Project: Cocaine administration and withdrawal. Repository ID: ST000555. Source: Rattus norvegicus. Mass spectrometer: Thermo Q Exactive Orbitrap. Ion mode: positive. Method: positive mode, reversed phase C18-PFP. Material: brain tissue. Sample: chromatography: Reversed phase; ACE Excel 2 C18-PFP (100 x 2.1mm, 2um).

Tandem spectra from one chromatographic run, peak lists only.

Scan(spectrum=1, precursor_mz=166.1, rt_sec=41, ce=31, mzs=[149.0,148.0,131.0,102.2,75.1,74.1,56.2], intensities=[70,7,7,5,100,38,7])

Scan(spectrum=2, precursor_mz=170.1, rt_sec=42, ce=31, mzs=[153.1,152.1,151.1,134.1,79.1,78.1,74.1,72.2,56.2], intensities=[6,78,9,6,4,100,37,22,5])

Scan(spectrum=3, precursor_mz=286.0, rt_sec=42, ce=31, mzs=[268.0], intensities=[100])

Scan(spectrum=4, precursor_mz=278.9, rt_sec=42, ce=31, mzs=[260.9,243.0,221.2,205.0], intensities=[100,13,12,4])

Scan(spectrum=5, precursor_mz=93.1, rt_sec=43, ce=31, mzs=[75.2,57.1], intensities=[100,8])

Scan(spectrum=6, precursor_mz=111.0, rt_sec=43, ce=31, mzs=[111.2,101.1,94.1,93.2,91.9,84.0,83.1,82.0,69.2,68.2,67.2,57.2], intensities=[8,42,6,100,9,6,79,52,57,5,18,8])

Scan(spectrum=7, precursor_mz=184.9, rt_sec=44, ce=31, mzs=[93.1,86.1,75.1], intensities=[100,9,5])

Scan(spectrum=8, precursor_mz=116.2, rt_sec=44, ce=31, mzs=[70.1], intensities=[100])

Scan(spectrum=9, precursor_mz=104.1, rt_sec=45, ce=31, mzs=[86.1,58.1], intensities=[100,20])

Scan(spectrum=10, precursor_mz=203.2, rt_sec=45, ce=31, mzs=[185.2,172.1,159.2,158.2,133.2,116.1,115.3,88.1,70.2], intensities=[5,13,9,100,6,54,9,36,5])

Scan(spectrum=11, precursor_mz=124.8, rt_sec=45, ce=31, mzs=[116.2,109.1,108.2,107.1,106.0,97.2,96.1,84.2,83.2,82.2,81.2,69.1,68.4,67.3,57.0], intensities=[9,15,8,67,5,100,32,17,21,51,8,4,10,10,6])

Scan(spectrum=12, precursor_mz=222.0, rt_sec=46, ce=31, mzs=[204.0], intensities=[100])

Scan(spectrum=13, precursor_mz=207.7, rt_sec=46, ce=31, mzs=[199.2,190.1,189.0,180.1,179.2,172.1,171.1,165.1,164.1,163.0,162.1,161.2,160.0,159.0,151.2,147.0,146.0,134.1,133.1,123.2,105.2,104.1], intensities=[8,51,100,14,24,10,13,12,33,11,52,12,8,10,22,17,10,27,38,8,7,8])

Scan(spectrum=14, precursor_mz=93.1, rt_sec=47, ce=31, mzs=[75.1,57.1], intensities=[100,9])

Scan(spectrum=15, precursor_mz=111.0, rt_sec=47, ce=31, mzs=[111.2,101.2,94.0,93.1,91.1,84.1,83.2,81.9,74.2,69.2,68.2,55.0], intensities=[14,100,7,73,8,5,45,33,8,68,28,5])

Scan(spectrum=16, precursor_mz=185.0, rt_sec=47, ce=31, mzs=[167.1,110.1,93.1,86.2,75.2], intensities=[8,5,100,6,5])

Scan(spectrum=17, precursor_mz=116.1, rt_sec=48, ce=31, mzs=[70.1], intensities=[100])

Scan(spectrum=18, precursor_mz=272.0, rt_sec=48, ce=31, mzs=[254.9,93.2], intensities=[100,6])

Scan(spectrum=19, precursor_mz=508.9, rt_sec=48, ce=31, mzs=[417.1,416.4,415.6,346.3,325.0,254.9], intensities=[6,15,5,7,6,100])

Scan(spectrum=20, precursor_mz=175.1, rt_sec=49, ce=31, mzs=[157.1,129.0,112.1], intensities=[26,79,100])

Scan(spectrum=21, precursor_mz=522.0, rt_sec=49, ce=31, mzs=[504.7,486.7,485.8,342.9,324.9], intensities=[7,100,16,5,66])

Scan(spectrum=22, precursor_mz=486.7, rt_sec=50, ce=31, mzs=[469.1,466.3,441.3,427.5,389.4,385.5,361.4,359.6,357.5,325.0,288.8,287.1,274.2,270.7], intensities=[22,19,24,9,7,5,4,6,12,100,11,17,5,7])

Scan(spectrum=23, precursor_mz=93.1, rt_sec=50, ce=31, mzs=[75.2,57.1], intensities=[100,8])

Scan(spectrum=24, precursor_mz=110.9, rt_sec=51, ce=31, mzs=[110.7,94.1,93.1,92.2,84.1,83.1,82.0,81.3,69.3,68.1,67.2], intensities=[12,6,71,7,5,100,34,7,17,20,8])

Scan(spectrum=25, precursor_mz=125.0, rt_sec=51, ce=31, mzs=[125.1,108.1,107.1,106.1,97.1,96.2,83.2,82.2,81.1,79.2,69.2,68.2], intensities=[4,15,100,27,55,13,7,8,16,5,10,11])

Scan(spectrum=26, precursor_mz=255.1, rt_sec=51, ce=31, mzs=[123.2], intensities=[100])

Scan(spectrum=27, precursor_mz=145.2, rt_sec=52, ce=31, mzs=[127.1,103.2,99.1,86.1,85.1], intensities=[67,5,8,7,100])

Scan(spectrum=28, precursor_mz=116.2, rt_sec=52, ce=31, mzs=[70.1], intensities=[100])

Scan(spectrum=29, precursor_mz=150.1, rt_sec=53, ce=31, mzs=[150.2,133.1,132.0,131.1,123.1,122.1,121.2,114.2,107.2,104.2,103.1,102.2], intensities=[51,56,100,55,22,9,15,6,16,10,24,7])

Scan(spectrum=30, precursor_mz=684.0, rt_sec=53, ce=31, mzs=[667.1,666.4,648.7,504.9,504.2,486.8,486.1,429.1,355.1,324.9], intensities=[15,24,66,5,5,100,34,10,5,37])
